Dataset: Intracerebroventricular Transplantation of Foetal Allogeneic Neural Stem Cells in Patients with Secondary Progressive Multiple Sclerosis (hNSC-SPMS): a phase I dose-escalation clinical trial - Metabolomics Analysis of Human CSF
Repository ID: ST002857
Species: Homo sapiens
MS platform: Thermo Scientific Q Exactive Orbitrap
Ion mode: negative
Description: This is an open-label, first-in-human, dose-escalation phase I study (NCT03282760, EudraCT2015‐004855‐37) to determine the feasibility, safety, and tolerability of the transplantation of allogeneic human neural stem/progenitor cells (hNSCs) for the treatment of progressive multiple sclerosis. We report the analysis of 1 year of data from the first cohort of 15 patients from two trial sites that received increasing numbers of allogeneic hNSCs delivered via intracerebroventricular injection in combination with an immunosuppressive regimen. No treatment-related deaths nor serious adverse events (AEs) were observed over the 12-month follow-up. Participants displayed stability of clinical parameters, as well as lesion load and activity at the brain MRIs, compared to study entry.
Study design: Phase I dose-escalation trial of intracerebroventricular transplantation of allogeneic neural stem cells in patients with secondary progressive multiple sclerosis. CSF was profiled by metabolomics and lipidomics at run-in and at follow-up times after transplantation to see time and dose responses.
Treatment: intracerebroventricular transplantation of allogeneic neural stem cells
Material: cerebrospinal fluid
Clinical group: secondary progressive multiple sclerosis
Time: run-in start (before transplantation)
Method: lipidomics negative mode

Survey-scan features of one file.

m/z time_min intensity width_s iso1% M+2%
160.051 1.33 1.2e4 8 - -
146.081 1.33 1.0e4 6 - -
151.069 1.33 6.9e3 4 - -
154.086 1.33 5.7e4 57 - -
223.121 1.33 5.3e4 7 - -
308.162 1.33 2.0e4 11 - -
431.032 1.33 1.4e4 5 - -
160.892 1.34 7.0e4 13 - -
447.134 1.34 5.2e4 5 - -
241.181 1.34 3.8e4 117 - -
497.167 1.34 2.9e4 14 - -
274.157 1.34 1.8e4 4 - -
263.140 1.34 1.7e4 6 - -
595.100 1.34 1.7e4 35 - -
145.076 1.34 1.7e4 7 - -
255.172 1.34 1.6e4 3 - -
222.316 1.34 1.6e4 6 - -
426.021 1.34 1.1e4 2 - -
131.035 1.34 8.1e3 4 - -
137.071 1.35 9.1e4 7 - -
255.055 1.35 2.5e4 9 - -
132.044 1.35 2.2e4 30 - -
264.135 1.35 2.1e4 15 - -
144.065 1.35 2.0e4 19 - -
191.108 1.35 1.5e4 5 - -
175.061 1.35 1.3e4 9 - -
165.085 1.35 1.1e4 2 - -
160.097 1.35 1.0e4 7 - -
223.133 1.35 5.9e4 5 - -
193.098 1.35 5.3e4 96 - -
130.040 1.35 3.2e4 62 - -
260.141 1.35 2.7e4 14 - -
375.024 1.35 2.7e4 13 - -
267.136 1.35 2.0e4 2 - -
238.957 1.35 1.7e4 4 - -
231.134 1.35 1.5e4 14 - -
322.177 1.35 1.5e4 11 - -
307.035 1.35 1.5e4 3 - -
160.087 1.35 1.2e4 6 - -
130.086 1.35 1.2e4 11 - -
141.091 1.35 1.1e4 7 - -
167.070 1.35 8.6e3 5 - -
194.905 1.36 5.7e4 41 - -
211.145 1.36 3.4e4 94 - -
344.039 1.36 2.3e4 6 - -
227.986 1.36 1.8e4 2 - -
200.082 1.36 1.6e4 4 - -
184.108 1.36 1.4e4 4 - -
133.076 1.36 9.9e3 4 - -
141.053 1.36 7.4e3 5 - -
226.987 1.37 8.8e4 3 - -
377.058 1.37 4.2e4 5 - -
184.097 1.37 3.4e4 69 - -
186.113 1.37 2.5e4 62 - -
202.939 1.37 1.8e4 12 - -
192.980 1.37 1.7e4 6 - -
399.027 1.37 1.6e4 3 - -
180.858 1.37 1.2e4 6 - -
138.074 1.37 1.2e4 3 - -
202.029 1.37 6.6e4 12 - -
234.976 1.37 3.3e4 23 - -
237.124 1.37 2.2e4 6 - -
211.133 1.37 2.2e4 10 - -
131.060 1.37 2.1e4 59 - -
156.066 1.37 1.9e4 66 - -
402.947 1.37 1.8e4 7 - -
399.040 1.37 1.8e4 5 - -
143.081 1.37 1.4e4 5 - -
191.118 1.37 1.2e4 9 - -
154.946 1.37 1.1e4 4 - -
162.892 1.38 8.3e4 16 - -
157.097 1.38 4.4e4 62 - -
148.076 1.38 4.1e4 36 - -
168.077 1.38 1.4e4 3 - -
138.091 1.38 8.5e3 4 - -
222.933 1.39 4.3e4 3 - -
158.938 1.39 2.9e4 60 - -
241.156 1.39 2.3e4 6 - -
150.055 1.39 2.1e4 66 - -
278.151 1.39 1.5e4 3 - -
195.077 1.39 1.4e4 4 - -
166.061 1.39 1.3e4 5 - -
197.093 1.40 3.4e4 66 - -
201.061 1.40 3.2e4 21 - -
234.871 1.40 2.1e4 2 - -
257.240 1.40 1.7e4 4 - -
202.108 1.40 1.5e4 2 - -
134.893 1.40 1.4e4 3 - -
290.152 1.40 1.2e4 3 - -
158.974 1.40 1.1e5 12 - -
189.007 1.40 3.3e4 75 - -
189.102 1.40 2.3e4 18 - -
351.034 1.40 2.2e4 3 - -
241.119 1.40 1.8e4 18 - -
499.090 1.40 1.4e4 5 - -
128.034 1.40 9.4e3 6 - -
164.090 1.40 7.4e3 4 - -
256.866 1.41 2.5e4 2 - -
351.016 1.41 1.6e4 6 - -
197.154 1.41 1.5e4 11 - -
127.050 1.41 1.4e4 11 - -
171.077 1.41 9.8e3 3 - -
167.082 1.42 6.1e4 70 - -
143.045 1.42 5.3e4 2 - -
436.206 1.42 2.2e4 10 - -
169.086 1.42 1.5e4 5 - -
508.122 1.42 2.5e4 60 - -
157.086 1.43 4.3e4 118 - -
150.988 1.44 4.1e4 5 - -
523.135 1.44 4.1e4 47 - -
215.009 1.44 3.9e4 110 - -
384.950 1.44 2.8e4 7 - -
223.676 1.44 9.0e4 4 - -
224.671 1.44 5.2e4 5 - -
286.065 1.44 4.4e4 6 - -
255.135 1.44 3.6e4 108 - -
214.144 1.44 2.6e4 11 - -
383.950 1.44 2.6e4 3 - -
174.991 1.44 2.5e4 7 - -
223.840 1.44 2.3e4 2 - -
150.008 1.45 9.5e4 8 - -
261.042 1.45 9.0e4 4 - -
221.048 1.45 7.3e4 6 - -
143.045 1.45 7.2e4 4 - -
209.129 1.45 7.2e4 115 - -
459.203 1.45 6.9e4 4 - -
169.097 1.45 6.8e4 112 - -
243.035 1.45 5.7e4 5 - -
323.047 1.45 5.7e4 4 - -
171.102 1.45 5.1e4 128 - -
398.944 1.45 4.6e4 6 - -
204.026 1.45 4.1e4 7 - -
397.945 1.45 3.8e4 5 - -
180.102 1.45 3.8e4 6 - -
307.035 1.45 3.5e4 3 - -
143.070 1.45 3.5e4 111 - -
403.053 1.45 3.0e4 6 - -
183.077 1.45 2.7e4 12 - -
200.173 1.45 2.4e4 13 - -
159.055 1.45 1.9e4 3 - -
335.575 1.46 1.0e5 6 - -
321.062 1.46 9.7e4 5 - -
283.086 1.46 9.5e4 8 - -
206.996 1.46 8.7e4 5 - -
146.965 1.46 6.7e4 9 - -
238.676 1.46 6.5e4 5 - -
166.043 1.46 3.7e4 6 - -
177.103 1.46 3.5e4 98 - -
222.317 1.46 3.4e4 3 - -
205.097 1.46 3.4e4 13 - -
192.981 1.46 3.1e4 6 - -
284.162 1.46 3.0e4 60 - -
180.113 1.46 2.8e4 6 - -
422.856 1.46 2.5e4 6 - -
402.947 1.46 1.7e4 3 - -
224.379 1.47 1.0e5 5 - -
150.066 1.47 9.0e4 8 - -
164.082 1.47 8.1e4 9 - -
343.037 1.47 8.0e4 12 - -
400.945 1.47 6.9e4 6 - -
225.377 1.47 6.2e4 4 - -
382.950 1.47 4.8e4 4 - -
152.071 1.47 2.9e4 108 - -
380.949 1.47 2.3e4 4 - -
140.070 1.47 8.3e4 6 - -
242.038 1.47 6.2e4 7 - -
322.051 1.47 5.9e4 6 - -
213.149 1.47 5.0e4 97 - -
157.035 1.47 4.4e4 26 - -
262.156 1.47 3.9e4 26 - -
148.076 1.48 6.0e4 8 - -
279.172 1.48 3.1e4 10 - -
188.129 1.48 3.0e4 14 - -
165.102 1.48 2.7e4 11 - -
394.946 1.48 2.6e4 9 - -
430.692 1.49 2.5e4 8 - -
217.109 1.49 2.3e4 22 - -
242.139 1.49 2.0e4 4 - -
174.001 1.49 1.6e4 5 - -
236.992 1.50 7.4e4 100 - -
223.118 1.50 6.8e4 3 - -
250.156 1.50 3.5e4 69 - -
172.993 1.50 1.8e4 26 - -
134.035 1.50 1.3e4 4 - -
158.126 1.50 1.2e4 6 - -
140.070 1.50 8.2e4 3 - -
150.066 1.50 7.2e4 3 - -
196.108 1.50 2.7e4 2 - -
166.993 1.50 2.4e4 20 - -
225.160 1.50 2.2e4 17 - -
173.071 1.50 2.2e4 40 - -
497.167 1.50 1.8e4 3 - -
239.140 1.51 3.4e4 4 - -
246.125 1.51 3.4e4 3 - -
301.145 1.51 3.0e4 2 - -
399.944 1.51 2.5e4 8 - -
365.032 1.51 2.4e4 6 - -
283.049 1.51 2.1e4 3 - -
168.019 1.51 1.8e4 4 - -
200.128 1.51 1.8e4 2 - -
